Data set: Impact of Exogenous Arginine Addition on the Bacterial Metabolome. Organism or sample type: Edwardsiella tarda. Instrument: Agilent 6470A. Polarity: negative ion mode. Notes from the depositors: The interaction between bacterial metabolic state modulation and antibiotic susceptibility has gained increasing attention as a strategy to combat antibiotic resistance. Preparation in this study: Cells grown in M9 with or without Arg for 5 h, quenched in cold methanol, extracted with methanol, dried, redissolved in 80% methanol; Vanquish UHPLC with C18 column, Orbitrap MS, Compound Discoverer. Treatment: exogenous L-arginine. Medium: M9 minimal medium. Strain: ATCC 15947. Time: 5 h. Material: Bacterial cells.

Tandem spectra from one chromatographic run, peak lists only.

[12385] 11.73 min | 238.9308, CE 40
# large [above 50% of base peak]
223.0278
# medium [10-50%]
102.9556
# small [below 10%]
74.9896, 91.0210, 99.9246, 178.9024

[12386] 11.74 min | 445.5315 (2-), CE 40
# large [above 50% of base peak]
174.9550, 178.9478, 308.9076
# medium [10-50%]
78.9578, 110.9747, 134.0458, 146.9599, 150.9530, 218.5729, 218.6071, 218.6127, 224.8140, 240.9336, 242.9428, 401.5239
# small [below 10%]
72.0639, 79.4600, 97.2050, 111.0902, 119.7522, 212.2488, 242.5454, 371.5237, 382.8261, 612.5214

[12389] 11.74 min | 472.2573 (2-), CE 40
# large [above 50% of base peak]
227.2012
# medium [10-50%]
78.9577, 152.9949, 218.4019, 472.2586, 717.3118
# small [below 10%]
200.8803, 218.3644, 223.5628, 223.5847, 228.2058, 563.3134

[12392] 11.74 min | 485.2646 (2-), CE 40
# large [above 50% of base peak]
152.9947, 218.1903, 227.2009, 253.2170
# medium [10-50%]
78.9578, 485.2649, 717.3151, 743.3330
# small [below 10%]
69.7970, 70.8757, 81.2299, 87.3904, 90.5930, 120.6552, 125.4454, 136.8717, 228.2057, 233.6202, 253.1895, 254.2193, 315.3555

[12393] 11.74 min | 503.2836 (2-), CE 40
# large [above 50% of base peak]
174.9552, 304.9137
# medium [10-50%]
146.9601, 267.2326, 434.8713
# small [below 10%]
435.2527

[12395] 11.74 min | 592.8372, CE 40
# large [above 50% of base peak]
152.9948, 279.2326
# medium [10-50%]
78.9577, 146.9601, 174.9552, 280.2365, 304.9140, 415.2250
# small [below 10%]
205.7985, 242.9428, 252.9176, 267.2324, 320.8855, 461.2485

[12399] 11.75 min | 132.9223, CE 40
# large [above 50% of base peak]
115.9195
# medium [10-50%]
132.9223
# small [below 10%]
100.9323, 116.9195, 117.9172

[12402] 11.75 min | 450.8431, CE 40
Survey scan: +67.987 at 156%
# large [above 50% of base peak]
146.9601, 174.9551, 253.2169, 304.9142
# medium [10-50%]
78.9577, 254.2200, 282.2529
# small [below 10%]
118.9648, 146.9354, 152.9948, 170.8163, 196.0371, 199.0333, 214.0491, 225.8511, 232.0071, 270.8667, 281.2469, 309.8557

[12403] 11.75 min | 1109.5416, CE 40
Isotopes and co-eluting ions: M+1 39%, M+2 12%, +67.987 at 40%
# large [above 50% of base peak]
78.9578, 288.9194, 1005.4913
# medium [10-50%]
152.9937, 214.8823, 216.8975, 240.8988, 267.2331, 270.9087, 338.9464, 344.9472, 394.9712, 412.9831, 469.0101, 755.2596, 1006.5009
# small [below 10%]
174.9553, 198.8876, 239.8779, 257.9240, 288.9536, 351.0278, 457.0121, 475.0190, 487.0194, 505.0319, 737.2596, 813.3049

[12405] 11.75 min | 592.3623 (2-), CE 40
# large [above 50% of base peak]
152.9947, 279.2324
# medium [10-50%]
146.9596, 174.9550, 217.7363, 280.2365, 304.9136, 592.3590
# small [below 10%]
96.9685, 217.6985, 217.7770, 223.5789, 242.9440, 255.2336, 267.2327, 296.2686, 320.8860, 372.9006, 415.2256, 461.2506, 523.8599, 524.3093, 905.5005, 1022.9359

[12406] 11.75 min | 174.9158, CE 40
# large [above 50% of base peak]
146.9604
# medium [10-50%]
118.9651
# small [below 10%]
160.9758

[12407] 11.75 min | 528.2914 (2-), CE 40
# large [above 50% of base peak]
267.2325
# medium [10-50%]
78.9578, 152.9945, 174.9556, 200.8801, 268.2371, 302.8454, 330.8390, 391.8625, 460.7977, 528.2949, 789.3571
# small [below 10%]
121.9371, 141.5001, 146.9602, 303.4416, 333.8549

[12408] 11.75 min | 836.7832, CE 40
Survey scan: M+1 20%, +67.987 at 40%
# large [above 50% of base peak]
146.9600, 174.9551, 304.9128
# medium [10-50%]
434.8685, 564.8259
# small [below 10%]
118.9895, 120.1597, 135.9274, 198.0696, 224.8067, 224.8280, 556.1303

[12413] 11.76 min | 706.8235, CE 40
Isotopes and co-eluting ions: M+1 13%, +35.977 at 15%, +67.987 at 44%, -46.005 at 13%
# large [above 50% of base peak]
174.9552, 304.9137, 434.8715
# medium [10-50%]
146.9601, 502.8579

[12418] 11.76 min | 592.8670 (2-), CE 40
# large [above 50% of base peak]
279.2326
# medium [10-50%]
146.9600, 152.9948, 174.9551, 280.2362, 304.9147, 415.2250
# small [below 10%]
220.6417, 242.9435, 267.2334, 281.2485, 320.8873, 372.9026, 388.8737, 461.2518, 524.3087, 905.5010

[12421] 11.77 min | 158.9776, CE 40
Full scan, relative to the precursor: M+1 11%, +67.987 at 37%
# large [above 50% of base peak]
130.9826
# medium [10-50%]
86.9926, 102.9875
# small [below 10%]
70.9977, 99.9246, 114.9875, 115.9194, 131.9837, 158.9773

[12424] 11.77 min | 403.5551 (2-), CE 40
# large [above 50% of base peak]
78.9578
# medium [10-50%]
134.0461, 218.5969, 267.2326, 403.5543
# small [below 10%]
96.9681, 115.9195, 130.9433, 152.9953, 158.9242, 208.0383, 211.0002, 336.0300, 339.0797, 382.5510, 728.1517

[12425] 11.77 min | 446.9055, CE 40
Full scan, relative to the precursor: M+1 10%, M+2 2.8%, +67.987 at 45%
# large [above 50% of base peak]
146.9601, 174.9553
# medium [10-50%]
242.9431
# small [below 10%]
118.9653, 220.8425, 310.9313

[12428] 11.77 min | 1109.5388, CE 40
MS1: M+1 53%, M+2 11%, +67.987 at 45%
# large [above 50% of base peak]
78.9577, 214.8822, 288.9196, 412.9826, 1005.4885
# medium [10-50%]
152.9945, 216.8983, 218.0432, 218.0701, 240.8971, 267.2339, 270.9087, 338.9461, 344.9467, 394.9712, 469.0078, 487.0221, 505.0338, 755.2634, 1006.4987
# small [below 10%]
174.9548, 239.8785, 257.9249, 283.9053, 288.9540, 351.0291, 457.0096, 475.0225

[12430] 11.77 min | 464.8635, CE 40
# large [above 50% of base peak]
267.2328
# medium [10-50%]
78.9578
# small [below 10%]
115.9192, 130.9427, 140.0102, 196.0373, 260.9012, 268.2354

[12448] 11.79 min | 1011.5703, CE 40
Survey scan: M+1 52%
# large [above 50% of base peak]
78.9577, 152.9947
# medium [10-50%]
217.7684, 253.2170, 267.2327, 546.2852, 560.3002, 1011.5728
# small [below 10%]
96.9684, 174.9554

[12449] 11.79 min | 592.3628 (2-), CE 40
# large [above 50% of base peak]
152.9947, 279.2325
# medium [10-50%]
146.9599, 174.9551, 219.1737, 280.2361, 304.9134, 524.3079
# small [below 10%]
242.9424, 267.2332, 295.2633, 296.2678, 320.8869, 372.9004, 388.8698, 415.2266, 592.3567, 905.4938, 1005.2274

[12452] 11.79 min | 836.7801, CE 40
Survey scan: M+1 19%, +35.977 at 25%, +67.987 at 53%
# large [above 50% of base peak]
146.9600, 174.9552, 304.9141
# medium [10-50%]
224.8096, 224.8318, 434.8724, 564.8274
# small [below 10%]
130.8787, 197.7856, 216.7685, 346.6690

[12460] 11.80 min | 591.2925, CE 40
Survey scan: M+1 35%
# large [above 50% of base peak]
78.9578, 152.9949, 174.9552, 218.7438, 295.2642, 523.3011
# medium [10-50%]
146.9599, 178.9492, 200.8822, 255.2346, 277.2230, 279.2333, 304.9150, 308.9092, 330.8414, 422.4001

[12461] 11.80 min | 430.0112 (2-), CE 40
# large [above 50% of base peak]
78.9577, 164.9266
# medium [10-50%]
136.9312, 146.9605, 152.9943, 174.9553, 227.2021, 260.2734, 294.8855, 303.4548, 304.9130, 694.8832
# small [below 10%]
80.8966, 82.1052, 84.4137, 90.5596, 94.8464, 94.9951, 110.6178, 116.4479, 121.4902

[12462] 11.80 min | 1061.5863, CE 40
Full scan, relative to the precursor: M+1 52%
# large [above 50% of base peak]
78.9578, 152.9947, 267.2329, 1061.5859
# medium [10-50%]
174.9547
# small [below 10%]
96.9681, 146.9597, 239.7996, 254.9004, 268.2350, 281.8784, 349.1108, 695.6418

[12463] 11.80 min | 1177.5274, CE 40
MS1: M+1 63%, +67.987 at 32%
# large [above 50% of base peak]
214.8822, 288.9199, 412.9812, 469.0113, 777.2471
# medium [10-50%]
146.9597, 152.9954, 174.9541, 216.8983, 240.8982, 254.8739, 267.2321, 270.9089, 321.0158, 344.9449, 366.9301, 394.9733, 487.0233, 585.9213, 759.2358, 823.2648, 834.8252, 1027.4758

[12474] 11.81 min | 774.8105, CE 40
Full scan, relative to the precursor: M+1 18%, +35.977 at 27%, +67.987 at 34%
# large [above 50% of base peak]
174.9554, 304.9135, 434.8699
# medium [10-50%]
146.9601, 224.8208, 502.8591
# small [below 10%]
78.9577, 86.8725, 90.8762, 95.0849, 152.9938, 158.8805, 224.7984, 581.0229, 640.8950

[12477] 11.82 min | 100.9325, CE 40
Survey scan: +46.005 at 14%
# large [above 50% of base peak]
100.9324
# small [below 10%]
85.9997

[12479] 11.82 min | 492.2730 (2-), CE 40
# large [above 50% of base peak]
152.9947, 227.2011, 267.2326, 492.2713
# medium [10-50%]
78.9577, 164.9264, 174.9553, 220.1321, 295.2639, 717.3193
# small [below 10%]
76.0308, 136.9309, 146.9598, 196.0368, 220.1575, 228.2039, 253.2173, 268.2365, 288.9365, 294.8848, 424.2458, 424.8424, 563.3110, 757.3530, 891.8057

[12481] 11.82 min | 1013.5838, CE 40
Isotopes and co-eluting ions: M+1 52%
# large [above 50% of base peak]
78.9578, 152.9948
# medium [10-50%]
255.2327, 267.2328, 560.3013, 1013.5852
# small [below 10%]
96.9683, 220.8794, 227.2005, 295.2644, 520.2651, 548.3004

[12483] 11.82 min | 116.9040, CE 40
# large [above 50% of base peak]
99.9246
# medium [10-50%]
100.9247

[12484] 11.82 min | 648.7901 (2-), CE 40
# large [above 50% of base peak]
152.9948, 174.9551
# medium [10-50%]
146.9600, 171.0054, 220.4104, 267.2342, 304.9132, 421.2371, 434.8712
# small [below 10%]
96.9681, 140.7678, 178.9479, 191.2571, 197.6095, 308.9023, 311.2902, 337.9418, 376.8992, 459.6544, 512.8402

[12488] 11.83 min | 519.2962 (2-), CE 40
# large [above 50% of base peak]
267.2328
# medium [10-50%]
78.9578, 152.9947, 174.9551, 304.9137, 519.2957, 771.3597
# small [below 10%]
146.9601, 218.6817, 268.2358, 385.1761, 617.3574

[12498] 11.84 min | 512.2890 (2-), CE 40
# large [above 50% of base peak]
267.2328
# medium [10-50%]
78.9577, 152.9947, 512.2880, 757.3459
# small [below 10%]
217.6123, 268.2361, 603.3414

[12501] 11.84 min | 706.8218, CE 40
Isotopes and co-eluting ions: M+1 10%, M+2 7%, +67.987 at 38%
# large [above 50% of base peak]
146.9600, 174.9550, 304.9138, 434.8714
# medium [10-50%]
218.0757, 502.8625
# small [below 10%]
411.4221, 565.0538

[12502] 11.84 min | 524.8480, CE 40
# large [above 50% of base peak]
296.2671
# medium [10-50%]
78.9577, 146.9599, 152.9948, 174.9551, 295.2634, 304.9141, 320.8873
# small [below 10%]
153.9977, 227.0314, 227.2003, 242.9417, 297.2686

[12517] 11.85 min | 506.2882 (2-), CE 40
# large [above 50% of base peak]
152.9946, 255.2328, 267.2328, 506.2872
# medium [10-50%]
78.9578, 146.9604, 174.9548, 220.6615, 227.1997, 253.2173, 254.2206, 268.2359, 295.2629, 438.8601, 757.3546
# small [below 10%]
96.9686, 215.0287, 220.6356, 226.2952, 304.9135, 370.8937, 382.8607, 591.3550, 603.3410, 716.7399, 743.3321, 744.3318, 745.3455

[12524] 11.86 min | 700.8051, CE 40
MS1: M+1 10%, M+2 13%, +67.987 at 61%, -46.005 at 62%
# large [above 50% of base peak]
146.9599, 174.9552
# medium [10-50%]
218.1750, 304.9135, 434.8720, 564.8300
# small [below 10%]
78.9577, 118.9650, 218.2005, 253.2172, 529.8217

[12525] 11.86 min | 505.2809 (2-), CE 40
# large [above 50% of base peak]
152.9946, 174.9549, 253.2167, 267.2327
# medium [10-50%]
78.9577, 146.9603, 164.9260, 176.9601, 217.5663, 217.5929, 268.2360, 304.9134, 306.9146, 436.8758, 505.2788, 757.3457
# small [below 10%]
136.9307, 196.0374, 227.2002, 249.8816, 254.2215, 255.2321, 278.9162, 424.6751, 589.3251, 743.3389, 796.0625, 835.4144

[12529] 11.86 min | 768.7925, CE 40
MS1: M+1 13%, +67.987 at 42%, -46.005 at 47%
# large [above 50% of base peak]
174.9553, 304.9131
# medium [10-50%]
146.9601, 434.8713, 564.8284
# small [below 10%]
200.7956, 224.8121, 677.9088

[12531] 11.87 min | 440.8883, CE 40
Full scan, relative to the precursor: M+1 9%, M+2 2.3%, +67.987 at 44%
# large [above 50% of base peak]
146.9600, 174.9551, 304.9136
# small [below 10%]
118.9649, 218.1112

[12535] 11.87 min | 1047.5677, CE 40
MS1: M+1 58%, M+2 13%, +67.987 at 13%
# large [above 50% of base peak]
78.9578, 152.9947, 267.2326
# medium [10-50%]
560.3004, 1047.5695
# small [below 10%]
96.9681, 196.0366, 220.0415

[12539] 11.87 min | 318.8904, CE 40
# large [above 50% of base peak]
146.9598, 174.9549
# medium [10-50%]
100.9520, 114.9887, 118.8986, 118.9648, 136.8931, 138.9055, 190.8510, 238.8727, 278.9864
# small [below 10%]
94.0296, 116.9273, 144.9423, 182.8957, 274.9025, 295.8453

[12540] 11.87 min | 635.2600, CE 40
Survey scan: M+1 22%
# large [above 50% of base peak]
78.9578, 152.9946
# medium [10-50%]
146.9600, 164.9270, 171.0051, 174.9552, 294.8825, 304.9158, 407.2189, 635.2592
# small [below 10%]
96.9685, 118.9645, 218.0801, 224.8273, 253.2169, 267.2305, 306.9164, 318.8008

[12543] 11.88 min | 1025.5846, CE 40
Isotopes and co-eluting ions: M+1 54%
# large [above 50% of base peak]
78.9579, 152.9949, 267.2328
# medium [10-50%]
560.2990, 1025.5862
# small [below 10%]
96.9683, 421.2345, 603.3400

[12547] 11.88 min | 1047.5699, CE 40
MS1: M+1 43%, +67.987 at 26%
# large [above 50% of base peak]
78.9578, 152.9947, 267.2327
# medium [10-50%]
1047.5688
# small [below 10%]
96.9679, 196.0373, 560.2991, 621.3500

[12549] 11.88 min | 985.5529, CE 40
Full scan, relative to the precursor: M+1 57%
# large [above 50% of base peak]
78.9577, 152.9947
# medium [10-50%]
227.2010, 267.2331, 520.2671, 985.5596
# small [below 10%]
96.9684, 174.9557, 221.2300, 560.3023

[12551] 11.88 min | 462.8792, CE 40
# large [above 50% of base peak]
295.2642
# medium [10-50%]
146.9601, 174.9546, 242.9425, 267.2323
# small [below 10%]
78.9578, 100.9314, 102.9475, 146.9375, 152.9949, 190.9273, 224.8161, 227.2011, 244.2397, 341.2735

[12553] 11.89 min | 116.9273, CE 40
# large [above 50% of base peak]
116.9277
# medium [10-50%]
99.9246
# small [below 10%]
100.9247

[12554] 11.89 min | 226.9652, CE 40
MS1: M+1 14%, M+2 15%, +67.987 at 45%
# large [above 50% of base peak]
130.9825, 158.9776
# medium [10-50%]
86.9924, 102.9874, 114.9874
# small [below 10%]
70.9975, 92.9944, 110.9744, 131.9839, 142.9918, 150.9142, 159.9789, 162.9985, 191.9168
